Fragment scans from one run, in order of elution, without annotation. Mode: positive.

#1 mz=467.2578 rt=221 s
m/z, rel. int.
465.245, 100.0
465.275, 47.5
449.259, 41.4
188.116, 37.4
383.213, 37.4
349.202, 36.4
227.097, 34.3
247.123, 34.3
315.096, 34.3
265.094, 33.3
433.672, 33.3
196.995, 32.3
204.138, 32.3
227.128, 32.3

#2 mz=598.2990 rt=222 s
m/z, rel. int.
184.076, 100.0
598.296, 70.2
596.353, 62.7
595.346, 48.5
337.202, 35.8
221.049, 26.9
378.206, 26.9
412.161, 26.9
498.196, 26.9
137.102, 26.1
594.792, 26.1
181.049, 25.4
337.169, 25.4
403.172, 25.4

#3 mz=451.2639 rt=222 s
m/z, rel. int.
451.267, 100.0
449.253, 58.3
435.276, 28.9
449.223, 28.9
127.110, 23.2
95.077, 21.7
153.087, 21.7
249.144, 21.7
267.169, 18.6
113.060, 17.0
255.169, 17.0
160.043, 16.5
217.091, 16.5
289.179, 16.5

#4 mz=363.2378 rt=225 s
m/z, rel. int.
291.189, 100.0
111.080, 66.1
187.118, 66.1
265.096, 64.3
249.143, 62.5
143.105, 60.7
218.145, 60.7
91.054, 58.9
168.057, 58.9
361.205, 58.9
181.055, 57.2
197.135, 57.2
217.147, 57.2
281.180, 57.2

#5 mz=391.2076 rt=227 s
m/z, rel. int.
391.210, 100.0
389.197, 71.0
251.121, 38.2
244.149, 30.3
249.131, 23.7
123.123, 22.4
191.158, 22.4
228.125, 21.1
104.071, 20.4
215.131, 20.4
247.163, 20.4
274.144, 19.7
178.088, 19.1
202.092, 19.1

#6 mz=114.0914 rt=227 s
m/z, rel. int.
114.091, 100.0
97.064, 9.7

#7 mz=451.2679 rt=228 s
m/z, rel. int.
451.265, 100.0
449.249, 63.2
290.156, 23.2
433.264, 18.4
251.126, 17.6
159.118, 16.0
173.155, 14.0
124.080, 13.6
435.265, 13.6
117.076, 13.2
267.065, 13.2
417.259, 12.8
99.042, 12.4
211.109, 12.4

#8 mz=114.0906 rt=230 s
m/z, rel. int.
114.092, 100.0
113.747, 9.0
113.777, 7.6

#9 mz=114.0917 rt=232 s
m/z, rel. int.
114.092, 100.0
96.077, 13.2

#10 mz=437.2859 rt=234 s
m/z, rel. int.
437.289, 100.0
435.275, 52.5
435.236, 51.9
419.280, 29.8
295.150, 25.4
377.225, 24.3
251.173, 19.9
275.150, 19.3
199.114, 18.8
231.147, 18.2
114.089, 17.7
208.055, 17.1
271.083, 17.1
249.125, 16.6

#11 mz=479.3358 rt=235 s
m/z, rel. int.
251.162, 100.0
477.301, 23.0
477.247, 17.9
257.189, 15.9
115.038, 15.5
459.260, 15.5
192.150, 15.1
133.079, 14.3
121.105, 13.9
123.081, 13.9
166.137, 13.5
168.145, 13.5
229.090, 13.5
259.103, 13.5

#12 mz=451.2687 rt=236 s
m/z, rel. int.
451.265, 100.0
449.252, 69.4
191.101, 26.5
265.133, 19.6
393.224, 18.8
335.155, 15.9
433.223, 15.5
135.078, 15.1
431.255, 15.1
416.263, 14.7
253.133, 14.3
175.089, 13.9
215.123, 13.9
258.215, 13.9

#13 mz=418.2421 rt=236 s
m/z, rel. int.
261.110, 100.0
401.159, 61.7
230.112, 58.5
385.229, 54.2
315.086, 52.1
330.079, 52.1
401.224, 52.1
167.093, 44.7
383.239, 42.6
293.078, 39.4
223.133, 38.3
300.149, 38.3
372.238, 38.3
143.108, 36.2

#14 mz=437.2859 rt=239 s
m/z, rel. int.
437.287, 100.0
435.236, 24.1
435.274, 18.1
171.010, 9.6
234.101, 9.6
200.163, 9.2
164.092, 8.9
194.124, 8.9
282.124, 8.9
221.151, 8.7
330.101, 8.7
403.249, 8.7
191.067, 8.4
147.112, 8.2

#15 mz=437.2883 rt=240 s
m/z, rel. int.
437.286, 100.0
435.272, 25.1
193.123, 21.2
435.234, 20.9
419.277, 19.0
167.072, 15.8
320.169, 13.5
281.171, 12.9
199.133, 11.6
245.130, 10.9
420.271, 10.6
223.145, 10.3
331.177, 10.3
381.201, 10.3

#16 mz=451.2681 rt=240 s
m/z, rel. int.
451.268, 100.0
449.251, 49.3
335.179, 22.3
449.215, 20.8
245.144, 18.6
227.167, 18.2
251.121, 17.2
171.208, 14.2
208.064, 14.2
393.221, 13.5
426.700, 13.1
431.122, 13.1
139.117, 12.8
177.079, 12.8

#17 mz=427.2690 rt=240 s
m/z, rel. int.
427.275, 100.0
125.095, 46.5
247.130, 43.4
175.116, 36.4
293.117, 36.4
306.698, 36.4
389.277, 35.7
333.248, 33.3
425.239, 32.6
101.056, 31.8
151.112, 31.0
324.125, 31.0
375.252, 30.2
144.098, 27.9

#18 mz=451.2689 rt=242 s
m/z, rel. int.
451.267, 100.0
449.254, 26.9
335.181, 21.8
336.181, 20.5
431.261, 20.5
149.057, 16.0
189.128, 14.5
393.227, 14.5
224.130, 14.2
245.140, 13.9
293.145, 13.9
169.128, 11.8
261.165, 11.8
163.109, 11.5

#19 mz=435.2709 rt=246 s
m/z, rel. int.
435.270, 100.0
401.217, 23.6
231.122, 23.3
403.146, 14.5
320.158, 13.9
433.255, 13.9
417.262, 12.1
246.151, 11.2
253.187, 11.2
378.230, 11.2
209.059, 10.9
225.076, 10.6
147.082, 10.0
301.160, 9.7

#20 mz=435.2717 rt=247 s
m/z, rel. int.
435.269, 100.0
401.219, 58.3
227.132, 44.9
433.251, 31.9
361.165, 20.5
245.138, 18.9
419.202, 18.1
261.106, 16.5
213.108, 15.7
433.212, 15.7
209.129, 14.2
433.340, 13.8
278.204, 13.4
417.177, 13.4

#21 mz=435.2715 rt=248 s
m/z, rel. int.
435.267, 100.0
433.259, 21.9
401.218, 17.5
417.257, 15.9
194.131, 13.1
200.086, 13.1
165.049, 12.2
213.121, 12.2
433.220, 12.2
418.262, 11.9
101.057, 11.6
189.120, 10.9
261.109, 10.6
103.077, 10.0

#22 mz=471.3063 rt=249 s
m/z, rel. int.
471.305, 100.0
102.092, 52.3
261.111, 23.2
302.203, 15.8
227.124, 13.9
184.158, 12.8
222.095, 12.5
134.122, 12.3
423.100, 12.0
115.095, 10.9
133.088, 10.4
455.228, 9.5
306.067, 9.0
127.072, 8.7

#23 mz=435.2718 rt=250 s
m/z, rel. int.
435.270, 100.0
433.256, 32.5
319.154, 23.9
433.175, 23.5
377.224, 18.4
425.717, 17.9
433.219, 16.2
414.168, 15.8
303.099, 15.0
125.100, 14.5
238.101, 14.5
415.284, 14.5
162.136, 14.1
290.138, 14.1

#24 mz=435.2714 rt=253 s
m/z, rel. int.
435.272, 100.0
433.257, 13.0
184.072, 11.7
167.070, 11.3
417.267, 10.7
250.148, 9.8
377.224, 9.6
135.079, 9.0
244.153, 8.5
351.185, 8.5
209.080, 7.9
230.127, 7.9
123.119, 7.7
276.152, 7.7

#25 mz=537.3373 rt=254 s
m/z, rel. int.
537.341, 100.0
535.325, 28.5
535.281, 26.5
519.335, 22.1
158.127, 20.5
209.154, 20.5
333.166, 19.3
477.229, 18.1
251.141, 16.1
127.072, 15.3
212.088, 15.3
519.280, 14.9
177.056, 14.5
242.199, 13.7

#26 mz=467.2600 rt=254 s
m/z, rel. int.
467.262, 100.0
465.248, 56.2
253.143, 32.9
207.143, 30.8
430.291, 30.1
358.180, 27.4
196.093, 26.0
84.042, 25.3
251.084, 25.3
99.043, 24.7
291.096, 24.0
145.099, 23.3
251.119, 23.3
447.243, 23.3

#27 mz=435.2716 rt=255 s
m/z, rel. int.
435.268, 100.0
433.249, 30.2
265.113, 18.4
209.072, 16.6
419.275, 16.6
202.098, 15.8
335.205, 15.5
417.253, 15.1
417.227, 14.4
291.174, 13.3
221.127, 13.0
383.289, 13.0
410.155, 13.0
281.172, 12.6

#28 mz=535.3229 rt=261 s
m/z, rel. int.
535.323, 100.0
533.304, 56.4
321.163, 28.0
293.166, 27.4
187.115, 26.3
323.184, 25.8
233.078, 23.7
279.155, 22.0
109.026, 21.5
165.087, 20.4
109.099, 19.9
267.119, 19.9
433.208, 19.9
231.136, 19.4

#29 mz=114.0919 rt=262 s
m/z, rel. int.
114.090, 100.0
113.842, 18.0
114.063, 17.0
114.253, 12.9
114.195, 9.8
113.694, 5.7

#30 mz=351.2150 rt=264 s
m/z, rel. int.
351.211, 100.0
100.037, 15.6
193.150, 14.9
195.098, 14.5
159.046, 12.8
315.195, 12.8
349.169, 12.8
137.057, 12.4
101.061, 12.1
215.102, 12.1
85.063, 11.3
322.134, 11.3
135.115, 11.0
296.158, 11.0

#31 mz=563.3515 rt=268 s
m/z, rel. int.
563.358, 100.0
561.341, 50.3
307.157, 27.7
525.356, 27.7
267.128, 27.1
89.061, 25.8
277.113, 25.8
359.176, 25.2
202.126, 24.5
502.307, 24.5
150.068, 23.9
310.125, 23.9
317.176, 23.9
292.143, 23.2

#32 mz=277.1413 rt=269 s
m/z, rel. int.
277.143, 100.0
219.057, 15.3
201.047, 11.3
191.036, 10.3
226.111, 9.3
183.140, 8.8
124.988, 7.8
243.139, 7.8
127.112, 7.5
157.049, 7.5
223.135, 7.3
131.095, 6.8
241.087, 6.8
141.094, 6.5

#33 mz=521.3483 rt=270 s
m/z, rel. int.
521.344, 100.0
519.322, 68.8
519.291, 39.5
167.113, 30.5
335.185, 27.0
158.001, 21.6
389.244, 21.6
267.157, 21.0
272.753, 21.0
173.136, 20.4
501.326, 20.4
125.098, 19.8
263.137, 19.8
418.141, 19.8

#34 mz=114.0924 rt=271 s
m/z, rel. int.
114.091, 100.0
97.066, 15.0

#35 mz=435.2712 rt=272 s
m/z, rel. int.
435.273, 100.0
433.255, 23.4
399.246, 6.6
225.148, 4.4
209.114, 4.0
289.115, 4.0
227.129, 3.9
261.124, 3.9
93.072, 3.8
125.095, 3.7
420.242, 3.6
179.102, 3.5
399.202, 3.4
159.123, 3.3

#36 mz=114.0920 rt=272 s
m/z, rel. int.
114.092, 100.0
114.040, 14.3
113.085, 10.9
113.962, 9.5
113.035, 8.6
113.071, 8.6

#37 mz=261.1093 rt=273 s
m/z, rel. int.
261.110, 100.0
207.140, 27.6
99.082, 23.7
171.060, 23.7
239.061, 20.4
227.161, 19.7
159.062, 19.1
205.070, 18.4
208.142, 17.8
93.070, 16.4
227.083, 16.4
178.037, 15.1
231.098, 15.1
208.087, 14.5

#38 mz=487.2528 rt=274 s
m/z, rel. int.
227.130, 100.0
469.248, 60.1
245.142, 38.3
189.111, 35.1
299.149, 28.2
451.243, 26.1
225.121, 24.5
470.260, 22.3
308.221, 21.8
125.097, 19.2
324.133, 18.6
175.161, 18.1
233.076, 18.1
379.175, 18.1

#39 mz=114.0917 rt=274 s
m/z, rel. int.
114.091, 100.0
97.068, 13.4

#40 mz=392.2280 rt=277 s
m/z, rel. int.
113.060, 100.0
114.064, 28.5
392.230, 25.3
341.251, 12.5
181.162, 11.7
377.270, 11.7
265.096, 10.6
223.103, 10.3
376.223, 9.5
123.077, 9.2
169.099, 9.2
217.152, 9.0
160.126, 8.7
173.118, 8.7

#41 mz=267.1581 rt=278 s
m/z, rel. int.
267.155, 100.0
109.070, 29.3
127.110, 28.5
206.158, 28.5
249.146, 28.5
249.188, 27.6
233.158, 25.2
203.144, 22.8
251.116, 22.8
124.099, 21.1
209.117, 21.1
231.134, 21.1
190.127, 20.3
196.090, 20.3

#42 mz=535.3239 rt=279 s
m/z, rel. int.
535.323, 100.0
533.306, 71.5
184.075, 69.4
333.176, 36.1
333.214, 36.1
497.286, 32.6
249.142, 31.9
518.309, 30.6
190.072, 27.8
254.157, 27.8
267.142, 27.1
309.175, 26.4
419.242, 26.4
165.083, 25.7

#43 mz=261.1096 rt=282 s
m/z, rel. int.
261.112, 100.0
211.091, 26.9
143.088, 23.5
105.113, 22.7
100.047, 21.0
93.074, 19.3
246.147, 19.3
235.239, 17.7
225.148, 16.0
225.204, 16.0
113.058, 11.8
241.725, 8.4

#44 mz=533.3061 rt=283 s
m/z, rel. int.
531.298, 100.0
419.242, 82.1
125.093, 79.1
377.183, 76.1
311.220, 73.1
249.144, 64.2
518.315, 64.2
217.170, 58.2
273.139, 50.7
345.720, 50.7
129.089, 49.3
173.134, 49.3
207.105, 49.3
211.134, 49.3

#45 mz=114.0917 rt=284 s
m/z, rel. int.
114.092, 100.0
113.053, 8.1

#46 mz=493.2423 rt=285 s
m/z, rel. int.
493.239, 100.0
491.268, 15.6
195.141, 12.6
337.107, 7.9
229.138, 7.1
329.201, 7.0
235.096, 6.8
195.091, 6.6
125.094, 6.4
373.188, 6.4
491.123, 6.4
175.060, 6.2
395.282, 6.2
228.133, 6.0

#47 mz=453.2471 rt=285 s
m/z, rel. int.
453.248, 100.0
111.081, 30.1
125.098, 28.4
451.268, 26.7
93.076, 24.4
451.173, 24.4
183.094, 22.2
265.200, 21.6
187.146, 20.5
194.093, 19.3
277.186, 19.3
175.147, 18.8
421.255, 18.8
433.267, 18.8

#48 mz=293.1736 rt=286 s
m/z, rel. int.
293.174, 100.0
177.164, 33.9
221.074, 31.3
277.211, 30.5
83.052, 29.7
237.109, 28.8
245.140, 27.1
274.193, 27.1
291.195, 27.1
167.036, 26.3
127.110, 25.4
245.192, 25.4
275.202, 25.4
123.072, 23.7

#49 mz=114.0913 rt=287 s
m/z, rel. int.
114.091, 100.0
114.023, 12.3
114.053, 11.1
114.189, 4.5

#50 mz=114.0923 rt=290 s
m/z, rel. int.
114.092, 100.0
113.071, 13.2

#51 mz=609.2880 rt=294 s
m/z, rel. int.
609.288, 100.0
143.105, 34.2
245.143, 27.1
606.369, 26.3
435.199, 21.4
607.324, 21.0
211.036, 16.5
211.154, 16.5
421.189, 16.1
387.251, 15.6
606.418, 15.2
252.053, 14.8
271.180, 14.8
365.224, 14.8

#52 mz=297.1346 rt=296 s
m/z, rel. int.
297.138, 100.0
279.230, 52.0
133.065, 48.7
134.069, 38.0
279.195, 38.0
139.072, 29.3
251.093, 24.7
97.111, 23.3
238.146, 23.3
251.200, 22.7
295.200, 22.7
129.055, 22.0
187.115, 22.0
191.146, 22.0

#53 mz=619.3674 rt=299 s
m/z, rel. int.
619.374, 100.0
227.128, 94.2
105.069, 55.0
601.356, 50.8
617.364, 46.7
189.115, 41.7
617.290, 40.8
245.139, 39.2
357.220, 38.3
95.050, 37.5
565.344, 37.5
415.231, 35.8
352.175, 35.0
97.099, 34.2

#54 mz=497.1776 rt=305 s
m/z, rel. int.
497.176, 100.0
381.091, 50.8
495.255, 27.5
233.078, 20.6
137.095, 20.1
306.181, 20.1
121.103, 19.6
495.285, 19.6
183.099, 19.0
295.188, 18.0
77.039, 17.5
477.327, 17.5
117.065, 16.9
141.086, 16.9

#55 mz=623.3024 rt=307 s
m/z, rel. int.
623.303, 100.0
435.176, 15.4
620.399, 14.8
621.361, 14.3
621.416, 12.9
609.396, 12.4
145.104, 11.9
621.277, 11.1
97.103, 10.8
454.210, 10.8
243.154, 9.7
351.942, 9.7
403.201, 9.4
437.218, 9.2

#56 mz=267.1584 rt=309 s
m/z, rel. int.
267.155, 100.0
249.147, 27.8
125.142, 19.9
210.108, 19.3
204.078, 17.0
179.149, 16.5
167.102, 15.9
151.114, 15.3
173.097, 15.3
111.042, 14.2
139.076, 13.6
151.065, 13.6
201.164, 12.5
185.083, 9.7

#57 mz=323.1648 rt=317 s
m/z, rel. int.
323.165, 100.0
321.206, 24.6
176.082, 21.5
107.048, 17.7
177.085, 17.7
321.173, 16.7
91.056, 13.6
281.119, 13.6
151.074, 13.3
321.151, 13.0
167.110, 12.3
282.111, 12.3
166.070, 11.9
243.101, 11.9

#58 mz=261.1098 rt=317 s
m/z, rel. int.
261.110, 100.0
191.100, 28.6
241.140, 27.1
187.096, 26.3
99.077, 25.6
158.109, 20.3
194.084, 20.3
240.111, 20.3
174.094, 19.5
243.238, 19.5
160.073, 17.3
227.145, 17.3
243.154, 16.5
245.174, 15.0

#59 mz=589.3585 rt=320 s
m/z, rel. int.
571.355, 100.0
587.389, 87.9
227.127, 80.4
383.239, 80.4
387.240, 73.8
429.250, 72.0
587.356, 69.2
553.333, 66.4
259.158, 64.5
245.140, 61.7
203.123, 52.3
277.178, 48.6
384.221, 48.6
555.322, 46.7

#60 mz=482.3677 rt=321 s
m/z, rel. int.
482.363, 100.0
157.123, 62.2
99.080, 45.7
325.214, 41.7
465.342, 41.7
121.103, 36.2
263.071, 36.2
215.163, 30.7
193.146, 29.9
219.138, 28.3
480.335, 27.6
107.091, 26.8
416.320, 26.8
195.060, 26.0

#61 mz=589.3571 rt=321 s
m/z, rel. int.
553.343, 100.0
571.354, 59.7
241.146, 54.4
385.223, 45.6
535.376, 44.7
245.140, 43.0
139.116, 41.2
165.099, 40.4
388.233, 40.4
577.302, 40.4
171.105, 39.5
304.101, 38.6
387.232, 38.6
227.129, 36.8

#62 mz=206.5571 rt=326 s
m/z, rel. int.
105.033, 100.0
204.036, 49.5
160.987, 45.4
195.049, 32.0
106.038, 29.9
194.979, 28.9
179.005, 27.8
182.971, 21.7
202.018, 21.7
190.129, 19.6

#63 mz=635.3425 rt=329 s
m/z, rel. int.
635.340, 100.0
337.107, 63.5
633.362, 34.0
299.271, 28.2
419.241, 26.1
249.107, 23.7
319.223, 20.8
633.430, 20.8
167.108, 19.5
447.235, 19.5
227.133, 19.1
475.327, 18.7
393.233, 17.8
245.058, 16.6

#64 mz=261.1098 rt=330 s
m/z, rel. int.
261.108, 100.0
105.070, 15.3
109.101, 12.7
145.092, 12.3
203.182, 11.9
207.102, 11.9
107.085, 11.4
225.144, 11.4
185.015, 11.0
99.044, 9.7
204.181, 9.7
151.109, 8.9
202.165, 7.6
227.118, 7.6

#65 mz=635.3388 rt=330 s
m/z, rel. int.
635.340, 100.0
337.106, 21.2
633.360, 20.2
320.225, 14.8
250.114, 14.1
338.115, 14.1
335.185, 13.6
319.225, 11.7
447.255, 11.7
365.136, 11.4
227.125, 10.7
249.109, 10.2
409.212, 10.0
591.355, 9.7

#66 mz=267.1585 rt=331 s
m/z, rel. int.
267.156, 100.0
249.181, 26.0
202.083, 25.2
181.156, 24.4
123.070, 23.5
93.072, 22.7
265.176, 21.9
164.109, 21.0
249.143, 21.0
251.153, 20.2
233.166, 19.3
253.177, 18.5
215.178, 17.7
207.142, 15.1

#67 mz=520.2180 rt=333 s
m/z, rel. int.
149.058, 100.0
293.107, 72.9
150.062, 50.8
347.219, 46.6
390.337, 37.3
181.127, 33.9
271.170, 33.9
193.080, 31.3
196.095, 31.3
225.148, 29.7
136.119, 28.8
280.164, 28.0
360.191, 28.0
398.695, 28.0

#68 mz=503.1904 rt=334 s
m/z, rel. int.
149.059, 100.0
193.087, 26.3
233.157, 17.0
338.135, 15.4
305.154, 14.1
121.098, 13.5
105.032, 13.1
501.321, 12.2
317.175, 11.9
210.113, 11.5
199.101, 11.2
244.164, 10.9
151.119, 10.6
337.113, 10.6

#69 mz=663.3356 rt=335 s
m/z, rel. int.
663.334, 100.0
437.213, 10.7
524.775, 9.0
661.384, 8.4
177.128, 7.7
399.248, 7.7
661.417, 7.7
333.198, 7.5
340.702, 7.5
490.279, 7.5
629.804, 7.5
176.071, 7.3
219.176, 7.3
326.201, 7.3

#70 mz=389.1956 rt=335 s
m/z, rel. int.
389.193, 100.0
233.076, 29.2
209.122, 23.4
210.050, 21.1
353.326, 20.0
241.072, 19.4
219.208, 18.3
97.095, 17.7
220.120, 17.7
290.138, 16.6
383.211, 16.6
137.095, 16.0
185.113, 16.0
208.046, 15.4

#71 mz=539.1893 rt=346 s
m/z, rel. int.
539.188, 100.0
293.208, 8.7
347.108, 7.9
537.342, 7.5
119.086, 6.8
238.190, 6.5
281.145, 6.5
521.349, 6.5
213.127, 6.3
147.119, 6.2
338.248, 6.2
500.354, 6.2
101.098, 5.8
125.097, 5.8

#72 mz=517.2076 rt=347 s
m/z, rel. int.
149.058, 100.0
193.086, 57.9
307.118, 38.3
105.033, 16.3
308.122, 15.1
352.148, 14.0
205.121, 12.8
351.145, 12.2
198.114, 11.3
235.022, 11.3
150.062, 11.0
194.093, 11.0
146.192, 10.4
249.150, 10.4

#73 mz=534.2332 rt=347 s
m/z, rel. int.
307.118, 100.0
149.059, 75.7
227.127, 30.2
150.062, 27.9
193.085, 27.5
351.138, 22.5
531.346, 22.5
251.134, 19.4
514.235, 18.9
308.117, 18.5
459.287, 18.5
207.105, 17.6
123.103, 16.2
150.084, 15.8

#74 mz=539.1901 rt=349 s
m/z, rel. int.
539.188, 100.0
331.195, 28.7
143.105, 27.3
501.366, 23.4
505.288, 20.1
194.068, 18.2
537.341, 18.2
537.295, 17.7
347.155, 15.8
137.058, 15.3
373.230, 15.3
378.205, 15.3
385.217, 15.3
135.083, 14.8

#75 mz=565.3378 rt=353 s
m/z, rel. int.
565.339, 100.0
321.201, 38.5
492.336, 34.2
183.100, 33.3
251.124, 31.6
231.103, 29.9
267.155, 29.9
109.097, 29.1
511.345, 29.1
387.228, 27.3
137.078, 26.5
187.093, 26.5
562.324, 26.5
198.128, 25.6

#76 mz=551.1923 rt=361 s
m/z, rel. int.
149.059, 100.0
193.086, 35.3
549.340, 30.6
549.386, 24.7
291.217, 24.1
533.340, 21.8
265.193, 21.2
548.367, 21.2
351.278, 20.0
319.182, 19.4
365.139, 19.4
227.136, 18.8
150.063, 18.2
113.058, 17.7

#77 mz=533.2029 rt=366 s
m/z, rel. int.
362.129, 100.0
163.076, 35.4
105.034, 20.2
503.137, 15.1
363.129, 13.8
399.111, 11.7
359.723, 11.3
381.102, 11.3
504.143, 11.2
301.108, 10.4
149.062, 9.2
351.147, 8.7
197.015, 7.6
215.017, 7.0

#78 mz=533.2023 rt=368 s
m/z, rel. int.
362.126, 100.0
163.074, 70.9
399.114, 43.8
503.137, 43.1
363.129, 23.5
504.133, 19.6
381.095, 19.0
261.075, 14.7
522.147, 14.7
362.022, 14.4
521.154, 13.7
521.143, 13.1
403.217, 12.4
89.060, 11.4

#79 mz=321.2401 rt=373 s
m/z, rel. int.
321.242, 100.0
117.069, 24.8
150.139, 20.9
237.106, 20.9
99.078, 20.3
185.154, 19.6
299.149, 19.0
139.110, 17.7
281.248, 17.0
319.228, 17.0
203.144, 16.3
208.161, 16.3
199.136, 15.0
169.122, 14.4

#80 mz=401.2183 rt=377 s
m/z, rel. int.
187.024, 100.0
299.158, 86.6
169.013, 83.1
215.022, 62.7
141.017, 58.4
271.079, 50.7
197.008, 39.4
243.089, 38.0
327.140, 36.6
186.996, 35.9
272.078, 33.1
143.023, 31.7
159.030, 31.7
243.058, 26.8

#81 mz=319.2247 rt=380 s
m/z, rel. int.
319.222, 100.0
105.028, 26.9
137.130, 26.9
195.037, 26.0
170.162, 24.4
209.154, 21.9
85.100, 21.0
292.258, 21.0
317.210, 21.0
280.047, 19.3
213.205, 18.5
238.024, 17.7
277.185, 16.8
223.019, 16.0

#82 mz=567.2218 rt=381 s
m/z, rel. int.
567.219, 100.0
445.189, 19.6
347.111, 17.3
334.238, 14.7
565.361, 14.7
388.730, 13.4
565.324, 12.7
547.367, 12.1
115.063, 11.4
185.105, 11.1
225.112, 11.1
348.112, 11.1
368.263, 11.1
546.296, 11.1

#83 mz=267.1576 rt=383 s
m/z, rel. int.
267.154, 100.0
82.026, 24.4
137.095, 24.4
228.237, 24.4
211.141, 21.5
176.026, 20.0
209.114, 19.3
123.112, 18.5
173.137, 17.8
169.125, 16.3
207.140, 16.3
249.188, 15.6
214.161, 12.6
249.141, 7.4

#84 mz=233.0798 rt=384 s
m/z, rel. int.
233.077, 100.0
209.085, 28.6
92.590, 5.4

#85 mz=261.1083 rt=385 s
m/z, rel. int.
261.112, 100.0
109.101, 26.6
97.062, 19.4
209.154, 15.8
183.138, 15.1
225.148, 15.1
226.153, 15.1
205.972, 14.4
179.147, 10.8

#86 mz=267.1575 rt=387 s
m/z, rel. int.
267.158, 100.0
249.150, 23.7
209.110, 20.9
250.182, 20.9
167.108, 17.5
192.111, 16.4
124.115, 15.8
194.107, 15.8
231.118, 15.3
212.139, 14.1
240.235, 13.6
207.201, 12.4
144.074, 5.1

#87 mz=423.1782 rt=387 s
m/z, rel. int.
423.178, 100.0
324.325, 49.0
301.147, 25.7
86.105, 21.2
173.121, 17.0
143.070, 15.4
394.250, 14.9
167.108, 14.5
147.104, 13.7
181.007, 13.7
114.138, 13.3
134.092, 13.3
255.088, 12.9
263.273, 12.9

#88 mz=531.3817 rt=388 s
m/z, rel. int.
531.384, 100.0
511.356, 17.1
529.350, 16.4
95.084, 14.7
211.089, 12.9
241.146, 12.9
177.164, 12.6
233.072, 12.6
259.166, 12.6
139.107, 12.2
147.082, 12.2
91.052, 11.9
99.044, 11.9
227.126, 11.9

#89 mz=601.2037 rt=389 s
m/z, rel. int.
601.207, 100.0
381.096, 10.7
479.164, 8.9
382.095, 7.4
233.079, 6.3
137.137, 4.9
145.051, 4.4
598.466, 4.3
321.161, 3.5
179.099, 3.4
355.220, 3.3
261.111, 3.2
89.064, 2.9
231.170, 2.9

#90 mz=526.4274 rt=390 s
m/z, rel. int.
526.432, 100.0
507.375, 91.7
245.136, 70.6
509.409, 54.7
337.277, 40.0
89.064, 30.0
80.056, 26.5
227.129, 25.3
133.087, 24.1
123.079, 22.9
210.132, 22.4
104.103, 19.4
109.139, 19.4
140.108, 19.4

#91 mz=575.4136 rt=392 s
m/z, rel. int.
575.413, 100.0
573.397, 9.0
399.750, 5.2
171.114, 5.1
233.081, 5.1
195.146, 4.8
337.208, 4.7
444.206, 4.7
374.234, 4.6
83.050, 4.5
117.056, 4.5
361.231, 4.5
133.087, 4.3
277.155, 4.3

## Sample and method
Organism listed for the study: Homo sapiens
Acquired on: maXis
Preparation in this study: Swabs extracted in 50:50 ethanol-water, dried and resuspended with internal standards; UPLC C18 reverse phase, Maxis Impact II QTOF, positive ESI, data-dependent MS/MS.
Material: shirt swab
Time: Week 11
Method: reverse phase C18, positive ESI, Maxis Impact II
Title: Lululemon clothes study
